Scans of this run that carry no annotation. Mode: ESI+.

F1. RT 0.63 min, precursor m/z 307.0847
Product m/z|abundance %
76.021|24
84.044|100
85.028|12
85.041|17
112.023|9
113.035|14
130.049|12
131.028|9
131.045|13
142.032|35
143.046|10
153.066|9
162.022|16
177.035|12
217.009|9
266.909|9
305.159|23
305.204|9

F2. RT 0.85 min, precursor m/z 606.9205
Product m/z|abundance %
85.076|8
111.067|7
133.054|9
136.063|100
137.066|8
159.033|8
162.086|10
164.925|8
268.894|17
284.056|8
286.901|11
303.954|8
360.932|7
366.918|8
384.928|7
386.863|7
476.916|7
560.916|14

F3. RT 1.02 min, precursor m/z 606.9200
Product m/z|abundance %
112.114|6
135.054|13
136.062|100
137.063|13
160.067|6
164.056|10
173.065|6
232.078|5
268.872|6
268.893|7
304.956|7
320.885|9
329.836|5
348.858|11
375.123|7
446.882|5
560.913|10
578.926|7

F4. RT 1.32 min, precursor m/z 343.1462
Product m/z|abundance %
80.050|26
84.042|17
84.083|27
86.059|100
88.040|27
98.059|21
104.998|19
108.048|16
126.055|32
136.063|35
151.051|24
179.106|17
203.115|20
204.101|81
221.132|31
246.121|80
263.146|72
343.144|19

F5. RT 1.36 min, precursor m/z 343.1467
Product m/z|abundance %
81.030|16
84.043|16
86.060|48
98.066|19
126.053|19
126.068|15
132.012|58
135.052|15
176.099|32
178.946|17
179.102|16
186.086|23
204.097|33
220.066|15
221.128|23
246.119|100
263.143|44
291.146|29

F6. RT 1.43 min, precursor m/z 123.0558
Product m/z|abundance %
78.035|24
78.081|2
80.050|70
96.043|7
105.044|5
123.057|100

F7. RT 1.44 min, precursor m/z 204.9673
Product m/z|abundance %
80.009|8
84.079|15
84.962|8
91.958|8
104.057|10
115.053|14
117.056|19
118.066|100
119.066|7
130.066|13
132.047|8
132.079|19
143.070|35
144.083|13
146.062|94
159.092|11
170.064|16
186.084|7

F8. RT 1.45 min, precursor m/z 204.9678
Product m/z|abundance %
91.052|27
98.070|10
102.068|10
112.111|10
115.054|30
116.058|10
118.065|90
130.066|29
132.086|12
136.951|16
142.065|25
143.074|10
144.083|17
146.062|100
155.055|11
159.091|42
170.058|15
188.073|28

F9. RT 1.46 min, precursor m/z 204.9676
Product m/z|abundance %
84.079|24
84.960|18
85.064|12
108.049|14
112.111|15
115.055|29
118.069|100
130.066|25
132.083|29
142.066|21
143.074|41
144.081|26
146.060|88
160.071|13
161.092|16
172.996|12
173.051|14
188.074|60

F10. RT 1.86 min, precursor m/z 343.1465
Product m/z|abundance %
86.004|15
86.992|13
97.053|15
98.061|19
100.050|19
102.055|13
132.011|12
140.078|15
148.061|13
179.105|25
181.924|13
186.091|16
203.113|16
204.099|55
221.125|30
246.117|67
263.147|100
264.157|12

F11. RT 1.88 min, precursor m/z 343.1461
Product m/z|abundance %
81.031|12
86.061|41
97.049|11
98.986|28
108.059|10
110.067|12
127.039|13
132.013|14
136.930|10
162.075|15
186.086|19
204.103|15
221.126|24
240.063|10
246.119|39
263.148|100
264.147|12
325.173|14

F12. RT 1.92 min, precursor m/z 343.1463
Product m/z|abundance %
80.050|38
82.030|12
84.045|14
84.958|14
86.061|14
96.994|11
100.078|20
113.078|11
121.062|10
163.032|12
169.034|11
176.093|27
186.086|31
204.098|100
221.129|38
231.951|12
246.119|37
263.148|63

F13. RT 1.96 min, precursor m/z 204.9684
Product m/z|abundance %
91.053|12
102.046|9
107.953|16
114.972|9
115.055|19
117.070|21
118.066|100
118.942|9
119.070|18
120.004|11
132.081|25
133.063|11
143.076|52
146.061|74
152.903|12
159.097|24
187.960|10
188.072|29

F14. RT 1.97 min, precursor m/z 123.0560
Product m/z|abundance %
78.034|2
79.959|4
80.049|78
95.055|2
96.045|29
97.008|3
105.038|3
106.030|4
123.056|100

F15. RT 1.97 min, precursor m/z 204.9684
Product m/z|abundance %
74.954|8
90.947|27
101.951|8
107.952|8
115.055|9
117.056|26
118.066|100
119.069|9
132.081|61
136.953|10
142.066|27
143.072|58
144.084|27
145.085|9
146.061|41
159.092|20
170.061|15
188.071|13

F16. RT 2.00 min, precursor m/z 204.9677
Product m/z|abundance %
85.086|14
91.053|45
115.056|32
117.067|12
118.066|100
118.938|17
120.119|14
130.066|37
132.044|11
132.079|37
143.069|39
146.060|15
159.095|31
164.986|12
170.062|18
184.917|14
188.072|23
198.998|12

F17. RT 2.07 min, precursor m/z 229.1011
Product m/z|abundance %
80.050|65
82.066|48
83.048|25
84.080|34
86.060|85
86.989|31
94.069|23
98.060|100
112.022|42
114.039|30
118.939|23
126.056|24
132.011|44
163.029|26
168.072|32
179.108|27
186.090|27
204.096|70

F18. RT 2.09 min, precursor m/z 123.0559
Product m/z|abundance %
78.034|8
80.050|88
81.052|5
96.046|29
97.006|6
97.913|2
105.043|3
123.056|100

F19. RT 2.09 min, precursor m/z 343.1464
Product m/z|abundance %
80.051|19
84.054|11
86.005|17
86.060|65
98.061|47
99.066|11
126.057|32
132.012|15
144.066|13
151.052|13
176.093|27
179.104|18
204.098|78
205.102|13
221.126|55
246.122|53
263.148|100
264.150|13

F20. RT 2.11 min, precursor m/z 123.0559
Product m/z|abundance %
78.033|4
80.049|86
81.052|4
96.045|28
106.029|6
123.056|100

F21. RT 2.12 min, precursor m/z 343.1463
Product m/z|abundance %
80.050|11
81.034|11
82.064|8
84.046|15
86.005|14
86.061|39
98.059|25
126.056|16
144.065|18
151.052|11
158.082|9
176.094|18
186.088|9
204.099|62
205.104|10
221.125|39
246.121|53
263.147|100

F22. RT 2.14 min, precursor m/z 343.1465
Product m/z|abundance %
80.049|12
81.033|14
84.044|12
86.006|25
86.060|44
98.061|30
108.045|14
126.057|13
132.011|14
144.065|13
176.093|15
179.103|11
186.089|13
204.099|85
221.126|65
246.121|77
263.149|100
264.151|10

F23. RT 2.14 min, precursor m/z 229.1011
Product m/z|abundance %
80.048|31
81.032|20
84.055|20
85.028|33
86.007|29
86.061|37
98.061|31
102.066|25
108.044|26
110.060|21
112.040|20
126.055|36
138.041|21
144.064|26
158.081|37
176.093|29
204.101|100
221.128|84

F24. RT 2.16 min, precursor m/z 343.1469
Product m/z|abundance %
81.033|10
84.044|17
85.030|12
86.005|17
86.061|48
98.060|30
108.045|14
109.030|10
110.060|16
126.057|17
144.066|12
176.093|16
179.102|14
186.089|15
204.099|82
221.127|43
246.120|68
263.147|100

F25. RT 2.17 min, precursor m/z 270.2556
Product m/z|abundance %
83.061|19
83.084|20
84.044|10
84.082|43
110.072|11
112.089|14
125.079|11
137.046|10
140.144|34
141.003|16
157.133|29
190.003|9
218.110|11
221.127|12
252.976|9
254.145|10
263.155|16
270.255|100

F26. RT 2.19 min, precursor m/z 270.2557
Product m/z|abundance %
84.046|40
84.080|60
86.097|16
91.055|29
93.045|12
94.050|19
95.063|13
95.089|12
110.073|48
122.060|17
129.104|17
140.144|100
141.145|13
157.133|61
158.088|14
161.057|12
246.116|18
270.257|68

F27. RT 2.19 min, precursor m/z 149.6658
Product m/z|abundance %
79.058|16
81.071|61
86.992|14
92.096|14
93.074|19
98.976|16
99.004|13
100.112|100
101.119|13
105.043|28
118.983|13
123.119|29
124.072|8
126.130|34
128.023|13
140.144|32
142.157|22
143.158|11

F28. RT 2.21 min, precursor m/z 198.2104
Product m/z|abundance %
81.070|12
83.086|32
84.082|58
90.946|10
92.049|11
98.098|18
100.112|10
101.116|10
125.097|10
126.129|53
131.052|13
140.145|100
169.169|13
176.092|10
179.995|13
181.195|12
183.188|17
186.115|10

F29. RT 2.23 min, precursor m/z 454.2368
Product m/z|abundance %
84.045|7
84.082|9
86.096|7
87.055|8
91.056|12
101.071|6
110.071|8
119.048|10
127.088|11
136.076|100
137.078|8
155.081|14
157.097|6
158.092|7
175.120|19
212.108|11
259.140|7
454.241|18

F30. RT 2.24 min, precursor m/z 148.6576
Product m/z|abundance %
79.055|9
80.059|9
81.070|60
84.083|28
95.083|8
97.006|7
100.111|30
108.081|17
110.059|10
110.097|10
111.095|10
112.084|11
112.113|9
118.041|15
123.014|8
123.119|23
125.966|9
140.144|100

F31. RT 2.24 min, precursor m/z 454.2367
Product m/z|abundance %
84.045|14
84.081|19
91.054|10
101.071|8
110.070|16
112.086|7
116.071|8
119.051|15
127.086|10
130.104|6
136.076|100
137.079|11
155.084|10
157.098|14
175.118|13
185.093|11
186.086|6
454.241|7

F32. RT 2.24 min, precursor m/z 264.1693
Product m/z|abundance %
84.044|33
84.081|86
86.007|21
86.097|50
95.048|25
107.047|23
112.088|39
114.105|51
116.071|28
127.088|71
129.102|100
133.031|19
147.073|19
157.098|30
158.093|23
159.081|24
175.119|44
192.099|28

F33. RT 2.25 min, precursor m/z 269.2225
Product m/z|abundance %
81.071|44
84.079|36
85.065|14
94.068|9
110.070|9
119.051|9
120.082|21
123.120|22
128.073|9
130.087|27
136.063|15
140.140|19
157.139|12
168.132|22
169.149|11
181.066|9
196.133|18
269.225|100

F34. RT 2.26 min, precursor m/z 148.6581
Product m/z|abundance %
81.069|25
82.052|8
84.081|83
91.054|10
93.069|9
95.049|9
95.087|11
99.099|11
100.113|47
103.050|11
110.011|12
112.111|30
123.015|14
123.118|60
126.130|10
138.129|10
140.144|100
142.160|14

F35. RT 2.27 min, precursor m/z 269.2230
Product m/z|abundance %
81.065|23
83.061|42
84.063|20
84.080|77
86.095|27
120.083|44
123.118|49
130.087|29
136.067|43
137.049|21
140.142|65
142.072|20
159.058|21
168.140|23
196.135|21
204.101|32
240.119|24
269.224|100

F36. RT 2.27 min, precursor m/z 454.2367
Product m/z|abundance %
84.043|41
84.082|57
86.097|27
87.056|14
91.055|15
102.055|26
110.071|31
112.088|17
113.069|14
120.083|33
125.068|14
136.076|100
137.081|30
155.083|21
157.097|18
175.120|14
185.094|15
186.090|17

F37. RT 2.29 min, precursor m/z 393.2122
Product m/z|abundance %
84.044|8
84.081|17
86.096|5
98.062|4
110.072|5
112.111|3
119.051|4
120.081|9
127.061|3
129.102|11
136.062|35
157.076|4
172.093|5
184.085|3
198.068|3
243.086|3
391.200|7
393.210|100

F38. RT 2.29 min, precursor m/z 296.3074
Product m/z|abundance %
80.060|8
84.046|16
84.080|22
86.097|24
91.056|18
110.070|13
119.035|9
120.083|24
123.082|11
136.063|100
137.064|11
140.145|42
142.030|9
185.209|7
207.110|7
209.116|12
254.157|8
277.165|7

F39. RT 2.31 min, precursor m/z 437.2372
Product m/z|abundance %
76.021|5
82.066|2
84.045|7
84.081|22
86.096|7
95.062|3
110.070|11
120.082|11
127.088|3
129.105|5
136.078|4
152.072|3
157.100|2
186.096|3
243.105|2
251.125|3
256.177|2
437.237|100

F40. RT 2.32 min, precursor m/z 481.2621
Product m/z|abundance %
84.046|13
84.081|12
86.097|17
88.039|6
102.056|3
103.056|3
110.074|9
112.087|4
115.056|4
120.082|11
127.084|3
128.107|4
129.104|4
136.079|5
169.098|4
215.144|4
241.138|3
481.263|100

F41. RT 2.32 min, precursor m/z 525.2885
Product m/z|abundance %
83.063|3
84.044|11
84.081|11
86.097|19
87.056|3
98.063|3
102.059|6
110.071|12
116.070|3
120.081|8
127.089|3
129.103|13
130.064|4
136.071|6
147.118|3
169.096|4
183.148|3
525.290|100

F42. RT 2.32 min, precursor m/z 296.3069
Product m/z|abundance %
84.080|42
88.076|12
91.056|29
97.031|17
103.053|33
110.074|25
119.052|16
120.081|40
123.082|12
126.131|20
136.063|100
138.099|13
140.142|25
187.117|10
209.085|10
235.141|12
294.148|12
296.309|22

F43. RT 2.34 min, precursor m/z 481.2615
Product m/z|abundance %
84.044|17
84.082|37
85.040|7
86.097|45
88.041|7
91.056|11
104.109|7
110.072|16
112.091|7
120.081|15
127.088|14
129.103|10
157.108|7
159.089|9
184.071|9
204.096|7
479.255|20
481.264|100

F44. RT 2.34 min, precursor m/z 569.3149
Product m/z|abundance %
84.044|9
84.080|31
86.096|29
98.061|6
102.053|8
110.069|14
112.088|6
120.082|17
121.084|4
125.004|5
129.103|14
136.077|7
155.081|7
184.077|6
211.145|5
227.116|5
297.128|4
569.316|100

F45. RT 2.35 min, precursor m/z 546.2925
Product m/z|abundance %
84.045|53
84.081|83
85.084|14
86.096|100
91.053|15
110.073|30
116.070|18
120.082|55
129.104|30
130.051|15
136.077|30
155.081|15
157.097|55
184.073|14
185.096|27
263.136|15
284.163|18
546.294|26

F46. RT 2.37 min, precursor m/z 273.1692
Product m/z|abundance %
84.081|13
88.971|9
97.068|23
100.116|10
101.108|8
111.045|9
123.080|34
137.074|8
148.956|8
151.116|11
171.117|9
172.112|19
173.099|13
175.122|10
185.084|9
252.100|10
257.094|9
273.170|100

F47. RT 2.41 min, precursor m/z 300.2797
Product m/z|abundance %
83.086|28
84.081|62
85.053|28
93.070|46
98.097|27
105.071|31
107.087|60
127.073|55
134.073|28
136.061|37
140.145|86
153.088|34
159.189|29
179.104|48
192.118|40
209.152|75
235.166|100
276.202|29

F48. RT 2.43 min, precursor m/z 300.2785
Product m/z|abundance %
79.054|33
83.085|27
91.054|29
103.057|18
105.067|25
123.080|21
123.118|21
133.065|22
134.075|32
136.059|19
140.144|100
175.116|20
179.102|26
209.153|37
235.165|65
236.168|33
261.187|54
275.197|20

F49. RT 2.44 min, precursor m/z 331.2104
Product m/z|abundance %
83.053|10
85.028|9
91.056|14
92.051|10
93.068|12
97.062|10
108.081|12
110.074|9
132.084|14
151.077|10
156.076|11
161.104|9
173.133|8
184.111|17
187.097|11
233.999|10
329.192|16
331.210|100

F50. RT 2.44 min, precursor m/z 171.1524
Product m/z|abundance %
82.077|72
83.092|81
89.072|81
101.961|56
105.047|94
109.086|78
111.072|65
128.065|100
128.983|50
130.084|48
155.094|70
156.079|50
157.101|63
158.098|67
159.112|52
160.111|91
162.131|56
167.069|67

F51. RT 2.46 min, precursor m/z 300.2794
Product m/z|abundance %
79.054|16
83.087|19
105.047|15
107.085|42
116.071|14
127.074|14
134.071|36
136.066|16
140.144|100
141.146|21
153.093|16
165.091|15
179.112|21
209.153|47
230.054|21
235.166|61
261.187|18
275.199|19

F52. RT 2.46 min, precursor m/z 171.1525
Product m/z|abundance %
81.071|61
82.063|55
83.050|77
83.086|66
115.050|77
118.067|50
121.081|77
125.003|54
128.062|100
129.088|79
145.089|66
146.091|30
152.071|87
156.088|80
158.099|71
160.118|89
168.079|96
169.088|66

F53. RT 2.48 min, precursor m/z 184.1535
Product m/z|abundance %
79.020|11
81.044|12
85.060|13
96.091|11
102.091|18
104.066|13
105.044|11
126.126|19
128.067|12
131.973|15
136.113|13
140.150|13
156.139|100
157.142|13
169.089|11
170.098|13
175.028|11
184.156|32

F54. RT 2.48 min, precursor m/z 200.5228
Product m/z|abundance %
81.070|100
82.067|33
85.050|31
94.060|17
95.086|41
108.098|19
110.062|17
130.009|23
140.148|31
141.070|18
143.088|20
150.103|20
153.088|37
156.139|18
159.076|22
171.134|20
179.106|23
183.153|19

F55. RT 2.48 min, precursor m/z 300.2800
Product m/z|abundance %
81.069|63
84.081|61
95.086|55
109.102|26
111.067|27
117.070|25
127.070|25
134.071|25
140.144|55
151.096|33
179.107|45
193.127|27
209.153|78
235.170|69
264.270|96
275.197|45
282.282|36
300.283|100

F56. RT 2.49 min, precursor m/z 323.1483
Product m/z|abundance %
81.070|12
84.044|17
84.082|28
91.054|36
92.058|34
98.061|12
105.068|14
108.045|24
119.085|13
121.069|17
138.089|12
144.093|14
156.011|13
185.121|100
209.156|16
235.171|20
268.214|14
321.300|31

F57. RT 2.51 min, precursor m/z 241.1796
Product m/z|abundance %
83.086|15
84.087|25
95.086|12
100.114|18
101.115|13
102.092|12
123.117|22
126.130|29
140.144|42
142.158|20
157.177|22
167.086|16
172.091|17
183.120|19
184.083|14
199.133|43
224.142|14
241.179|100

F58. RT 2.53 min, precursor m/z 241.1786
Product m/z|abundance %
79.055|41
81.068|38
82.069|22
107.086|24
113.020|28
118.969|32
120.091|27
126.128|22
145.076|24
158.095|45
165.104|25
167.112|25
178.074|34
180.170|35
212.143|32
216.078|23
226.161|100
241.182|88

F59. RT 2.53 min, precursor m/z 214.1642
Product m/z|abundance %
75.027|31
79.021|100
79.057|36
84.043|17
84.959|16
95.016|35
105.047|21
107.085|17
109.101|47
117.075|32
123.080|17
129.050|15
131.090|22
137.096|21
142.044|16
177.099|16
191.150|15
212.182|16

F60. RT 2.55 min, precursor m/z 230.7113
Product m/z|abundance %
81.076|10
83.087|9
84.080|13
85.050|9
91.055|19
105.070|20
127.071|32
137.091|9
139.075|29
140.143|9
148.974|9
175.150|21
193.120|18
204.101|17
209.152|100
210.153|18
211.166|13
214.097|9

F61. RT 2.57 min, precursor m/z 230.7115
Product m/z|abundance %
78.038|6
81.070|11
83.051|6
84.079|7
85.050|20
123.120|9
127.073|37
131.078|6
138.102|11
139.072|12
140.081|7
159.117|5
165.088|8
176.094|7
185.076|9
193.120|31
209.152|100
210.154|8

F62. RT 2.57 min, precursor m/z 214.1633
Product m/z|abundance %
75.024|12
77.005|16
79.021|100
81.996|12
91.054|21
95.018|21
105.076|14
116.069|16
123.022|14
127.056|16
129.070|13
155.123|22
157.017|12
160.095|14
160.119|13
173.114|32
195.143|12
214.161|13

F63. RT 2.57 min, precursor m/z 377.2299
Product m/z|abundance %
79.055|69
93.071|19
95.083|23
105.067|32
113.070|29
119.087|38
123.082|43
133.064|18
133.100|24
136.082|18
178.160|23
181.096|23
190.964|28
229.079|24
244.087|26
359.219|26
375.219|25
377.228|100

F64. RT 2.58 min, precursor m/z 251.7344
Product m/z|abundance %
79.020|18
81.070|63
85.050|19
85.063|21
107.050|19
121.105|21
124.112|25
127.071|55
139.071|19
140.150|23
151.146|21
159.072|25
167.112|19
167.163|19
193.121|21
209.149|100
235.168|86
244.167|22

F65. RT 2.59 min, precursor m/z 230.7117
Product m/z|abundance %
81.069|15
84.087|8
85.054|14
108.042|4
110.048|5
111.066|8
112.068|5
125.002|5
127.073|21
128.068|4
133.081|5
134.071|5
138.105|6
139.074|10
193.121|28
194.113|4
209.152|100
210.154|13

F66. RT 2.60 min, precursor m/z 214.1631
Product m/z|abundance %
79.020|100
81.072|16
83.083|10
91.055|12
93.035|15
96.014|11
109.100|15
113.029|13
116.074|17
116.971|11
117.073|14
119.087|19
123.077|13
137.100|18
172.113|12
179.099|11
197.150|12
198.188|12

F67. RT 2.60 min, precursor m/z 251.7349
Product m/z|abundance %
97.099|9
109.074|11
110.063|10
120.085|11
127.068|10
133.065|9
134.071|12
135.080|10
153.089|21
159.126|18
190.089|10
195.141|11
209.153|100
232.148|14
235.162|15
236.172|12
247.160|10
250.184|15

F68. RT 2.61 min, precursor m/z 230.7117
Product m/z|abundance %
79.023|7
79.054|7
80.058|9
81.033|9
81.070|23
85.050|23
109.100|7
127.071|23
138.107|8
139.075|27
153.091|7
158.093|7
167.124|7
168.135|12
171.018|7
193.120|24
209.153|100
210.154|11

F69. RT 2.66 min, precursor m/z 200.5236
Product m/z|abundance %
81.071|100
85.052|54
94.040|72
95.083|30
109.076|36
109.104|25
111.068|34
123.118|67
127.074|62
134.073|25
139.072|40
140.146|33
151.102|25
153.087|26
171.130|64
179.105|29
190.097|28
193.122|69

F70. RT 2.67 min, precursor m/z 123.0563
Product m/z|abundance %
78.035|20
79.053|9
80.050|89
96.041|23
98.935|9
103.053|7
105.047|5
106.032|6
123.058|100

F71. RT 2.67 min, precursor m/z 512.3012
Product m/z|abundance %
79.056|17
81.070|41
83.085|12
86.097|100
93.070|21
95.085|17
98.984|14
104.107|35
105.072|13
107.086|12
120.085|13
121.104|13
125.001|45
129.054|17
184.074|94
229.145|15
337.280|40
510.329|14

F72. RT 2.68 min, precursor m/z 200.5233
Product m/z|abundance %
79.056|97
81.047|30
81.070|100
84.082|44
85.050|46
94.043|31
95.086|48
109.078|55
111.066|51
123.119|71
134.071|57
140.146|32
153.091|55
163.145|33
171.126|63
179.102|31
192.105|29
193.118|48

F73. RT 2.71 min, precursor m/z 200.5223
Product m/z|abundance %
79.054|30
81.070|100
84.082|53
85.052|51
95.085|44
105.043|26
109.078|35
110.061|67
123.117|59
128.060|29
134.072|78
140.143|47
150.105|29
153.088|34
165.089|33
171.122|44
179.108|36
193.120|26

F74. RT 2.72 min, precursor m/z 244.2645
Product m/z|abundance %
81.070|55
83.087|13
84.085|22
93.073|16
105.047|23
107.087|17
109.101|15
110.061|24
127.070|14
133.105|15
140.141|17
149.074|16
153.090|15
180.109|16
180.174|17
190.854|15
235.164|19
244.265|100

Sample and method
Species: Mus musculus
MS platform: maXis
Preparation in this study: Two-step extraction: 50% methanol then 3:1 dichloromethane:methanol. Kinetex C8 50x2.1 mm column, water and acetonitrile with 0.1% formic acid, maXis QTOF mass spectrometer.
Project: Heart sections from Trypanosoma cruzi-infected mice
